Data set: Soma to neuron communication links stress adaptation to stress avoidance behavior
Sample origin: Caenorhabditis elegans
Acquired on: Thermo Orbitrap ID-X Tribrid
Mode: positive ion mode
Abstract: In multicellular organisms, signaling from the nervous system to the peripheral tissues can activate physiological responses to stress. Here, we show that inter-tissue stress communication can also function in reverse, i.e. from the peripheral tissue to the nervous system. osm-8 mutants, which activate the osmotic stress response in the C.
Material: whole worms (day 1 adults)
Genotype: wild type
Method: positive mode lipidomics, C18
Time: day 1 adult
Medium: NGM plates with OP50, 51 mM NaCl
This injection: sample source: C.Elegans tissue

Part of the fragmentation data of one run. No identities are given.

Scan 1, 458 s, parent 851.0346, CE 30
667.4694 [999]
146.9816 [597]
668.4727 [443]
791.4607 [170]
792.4641 [85]
645.4897 [44]

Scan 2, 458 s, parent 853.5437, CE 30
184.0732 [999]
670.4789 [152]
185.0768 [102]
146.9821 [84]
669.4771 [60]
668.4776 [43]

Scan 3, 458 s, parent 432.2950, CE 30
88.1121 [999]
422.0099 [991]
89.1255 [984]
145.1423 [936]
51.0793 [891]
101.0591 [863]
91.9394 [848]
104.0320 [832]

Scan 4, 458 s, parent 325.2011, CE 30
246.6183 [999]
137.0950 [992]
159.4663 [921]
60.9061 [855]
163.1095 [848]
209.4403 [796]
85.6497 [779]

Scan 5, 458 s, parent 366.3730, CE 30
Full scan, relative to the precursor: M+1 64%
366.3704 [999]
284.2945 [713]
182.3539 [551]
58.6508 [525]
99.8990 [509]

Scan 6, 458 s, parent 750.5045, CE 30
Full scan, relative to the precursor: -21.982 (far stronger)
146.9810 [999]
567.4402 [819]
691.4374 [444]
86.0965 [431]
136.9320 [222]
385.1088 [197]

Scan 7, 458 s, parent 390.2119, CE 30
149.0228 [999]
140.9415 [183]
58.3055 [178]
174.1170 [161]
94.5403 [156]
67.6539 [155]

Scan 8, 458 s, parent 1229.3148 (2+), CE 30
184.0732 [999]
668.4785 [141]
667.4734 [139]
524.3152 [117]
850.5367 [117]
185.0772 [88]
851.5323 [87]
526.3268 [83]
2150.4988 [81]
617.4547 [78]
1742.9822 [72]
355.8745 [70]
179.3301 [69]
1534.9561 [68]
170.8893 [66]
388.6089 [62]
185.6328 [56]

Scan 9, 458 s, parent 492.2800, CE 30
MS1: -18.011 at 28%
210.3626 [999]
68.8219 [890]

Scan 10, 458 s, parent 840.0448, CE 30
184.0732 [999]
146.9815 [224]
656.4720 [174]
667.4667 [134]
668.4743 [78]
185.0771 [63]
526.3246 [60]
657.4739 [56]

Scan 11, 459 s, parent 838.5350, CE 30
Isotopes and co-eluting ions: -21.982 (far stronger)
184.0731 [999]
655.4683 [607]
146.9817 [345]
779.4665 [129]
185.0776 [103]
633.4908 [67]
838.5463 [45]

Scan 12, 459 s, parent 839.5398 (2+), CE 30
184.0731 [999]
668.4731 [146]
667.4705 [117]
524.3146 [78]
526.3292 [77]
185.0768 [71]
656.4745 [59]
657.4824 [58]
792.4703 [56]
851.5522 [55]
184.0526 [48]
781.4729 [41]
669.4678 [41]

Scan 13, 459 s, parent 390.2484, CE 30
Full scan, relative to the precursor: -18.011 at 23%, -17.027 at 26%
149.0231 [999]
107.0275 [154]
322.9979 [150]
60.5348 [146]

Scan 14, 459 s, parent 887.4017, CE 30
184.0732 [999]
185.0770 [51]

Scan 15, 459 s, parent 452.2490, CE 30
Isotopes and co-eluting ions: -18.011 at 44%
370.2759 [999]
359.7881 [926]
118.8366 [917]
242.2119 [915]
275.1721 [877]
264.8312 [816]

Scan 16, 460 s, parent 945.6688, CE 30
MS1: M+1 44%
184.0732 [999]
301.0126 [74]
300.0147 [74]
524.3162 [65]
125.0001 [52]

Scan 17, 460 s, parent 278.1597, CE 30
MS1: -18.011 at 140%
149.0230 [999]
168.0522 [660]
219.2234 [618]
251.1485 [553]

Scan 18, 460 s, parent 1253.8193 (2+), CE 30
184.0732 [999]
667.4716 [380]
850.5366 [252]
791.4616 [185]
668.4707 [172]
828.5516 [111]
851.5356 [102]
526.3287 [84]
829.5566 [63]
524.3088 [60]
920.6599 [60]
185.0776 [59]
184.0528 [57]
527.3373 [43]

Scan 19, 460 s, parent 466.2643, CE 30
427.4845 [999]
55.4838 [919]
396.4311 [895]
56.5552 [827]
89.1997 [819]
126.4914 [817]
273.3280 [798]

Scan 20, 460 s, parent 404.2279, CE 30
111.3474 [999]
131.8031 [919]
380.3463 [898]
117.7688 [880]
52.5458 [793]
174.1469 [770]

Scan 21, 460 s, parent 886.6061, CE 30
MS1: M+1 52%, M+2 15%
184.0731 [999]
828.5524 [50]

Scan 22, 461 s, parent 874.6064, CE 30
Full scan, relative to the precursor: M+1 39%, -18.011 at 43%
184.0728 [999]
344.1707 [111]
471.1546 [105]
140.6321 [91]

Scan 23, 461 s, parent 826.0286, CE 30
184.0731 [999]
643.4682 [276]
146.9817 [259]
767.4634 [80]
621.4897 [45]
667.4713 [40]
185.0771 [40]

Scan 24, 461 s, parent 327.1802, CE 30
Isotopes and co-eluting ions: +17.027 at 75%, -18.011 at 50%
237.4813 [999]
51.7171 [974]
81.5825 [974]
85.8670 [941]
99.0872 [937]
128.6587 [916]
156.3712 [894]
197.0149 [872]

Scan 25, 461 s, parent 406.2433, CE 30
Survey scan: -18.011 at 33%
104.0212 [999]
282.7322 [958]
112.8795 [916]
218.2526 [915]
78.8991 [900]
190.7954 [850]

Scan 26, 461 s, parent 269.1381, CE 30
95.0516 [999]
145.7417 [915]
77.3330 [878]
120.3911 [862]

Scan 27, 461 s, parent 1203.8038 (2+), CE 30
184.0739 [999]
237.5375 [270]
209.0160 [253]
1380.1095 [252]
1817.5803 [251]
166.8096 [240]
201.4361 [225]

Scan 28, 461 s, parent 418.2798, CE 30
87.0441 [999]
207.4786 [873]
113.4035 [697]
96.6734 [643]

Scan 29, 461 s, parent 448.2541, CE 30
146.1795 [999]
91.8236 [997]
197.4741 [941]
96.8839 [914]
200.4440 [897]
60.1385 [889]
329.4569 [813]
121.5664 [805]

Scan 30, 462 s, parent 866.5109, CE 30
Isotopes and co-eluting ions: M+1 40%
162.9550 [999]
184.0736 [805]
807.4353 [580]
143.9368 [180]
180.8314 [175]

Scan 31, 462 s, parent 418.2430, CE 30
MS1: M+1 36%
54.9394 [999]
172.7901 [926]
99.0448 [897]
280.1998 [894]

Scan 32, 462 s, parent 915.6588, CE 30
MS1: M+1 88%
184.0739 [999]
869.2609 [498]
578.5981 [488]
548.4325 [468]
127.1156 [445]

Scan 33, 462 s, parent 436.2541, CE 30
55.0014 [999]
343.7022 [976]
100.0908 [955]
150.7217 [784]

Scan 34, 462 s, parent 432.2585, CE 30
88.1118 [999]
264.8054 [724]
203.1936 [677]
247.2947 [589]

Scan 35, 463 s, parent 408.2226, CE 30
290.7763 [999]
78.0612 [988]
75.7110 [943]
74.8715 [941]
64.3994 [893]
118.3776 [878]

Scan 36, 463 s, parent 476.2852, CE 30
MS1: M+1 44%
87.8780 [999]
342.3224 [940]
152.1134 [919]
165.6446 [875]

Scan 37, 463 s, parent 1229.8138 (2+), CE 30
184.0733 [999]
667.4783 [197]
180.8950 [171]
515.9231 [161]
201.8087 [144]

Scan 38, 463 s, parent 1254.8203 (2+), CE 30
184.0731 [999]
667.4706 [498]
668.4736 [268]
850.5457 [215]
373.8844 [178]

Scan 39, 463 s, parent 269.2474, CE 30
221.1294 [999]
150.3322 [962]
252.1587 [958]
81.0848 [913]
59.1124 [911]
202.4945 [884]
51.1002 [873]
54.6799 [868]

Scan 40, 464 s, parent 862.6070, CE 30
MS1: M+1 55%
184.0733 [999]
184.0524 [43]
804.5505 [40]

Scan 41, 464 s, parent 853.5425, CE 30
184.0731 [999]
670.4845 [134]
669.4753 [81]
146.9821 [75]
668.4708 [43]

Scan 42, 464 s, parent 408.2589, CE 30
104.4435 [999]
68.4542 [948]
278.0608 [868]
122.9883 [862]
388.8844 [838]
111.2068 [827]
62.4149 [797]

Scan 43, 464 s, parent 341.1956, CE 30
56.2119 [999]
87.3120 [965]
236.5971 [939]
163.9727 [936]
192.2399 [841]

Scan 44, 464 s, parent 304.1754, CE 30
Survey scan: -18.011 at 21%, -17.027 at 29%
95.5362 [999]
126.8737 [961]
73.2534 [936]
155.4436 [899]
109.2439 [849]
82.8846 [811]
202.1446 [809]
57.3537 [765]
183.2809 [758]

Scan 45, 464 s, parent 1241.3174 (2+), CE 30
184.0723 [999]
667.4778 [274]
526.3293 [270]
643.4775 [246]
303.6072 [208]
670.5968 [208]

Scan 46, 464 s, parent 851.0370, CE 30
667.4696 [999]
146.9817 [564]
668.4726 [450]
791.4612 [165]
792.4645 [77]
184.0730 [49]
645.4859 [48]

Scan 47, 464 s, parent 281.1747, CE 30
104.9920 [999]
72.9005 [753]
116.8426 [752]
219.0044 [686]
87.1097 [678]

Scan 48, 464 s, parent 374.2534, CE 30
88.1121 [999]
103.0260 [596]
178.8441 [563]
50.0448 [559]
138.1649 [522]

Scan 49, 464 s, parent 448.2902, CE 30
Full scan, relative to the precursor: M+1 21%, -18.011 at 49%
88.1118 [999]
162.1491 [374]
160.7672 [371]
214.5227 [364]
52.3015 [359]

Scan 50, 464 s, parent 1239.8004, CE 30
667.4662 [999]
643.4834 [897]
420.0010 [782]
376.6161 [718]

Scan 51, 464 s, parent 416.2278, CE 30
199.3814 [999]
108.7163 [962]
116.4159 [842]
103.2028 [829]
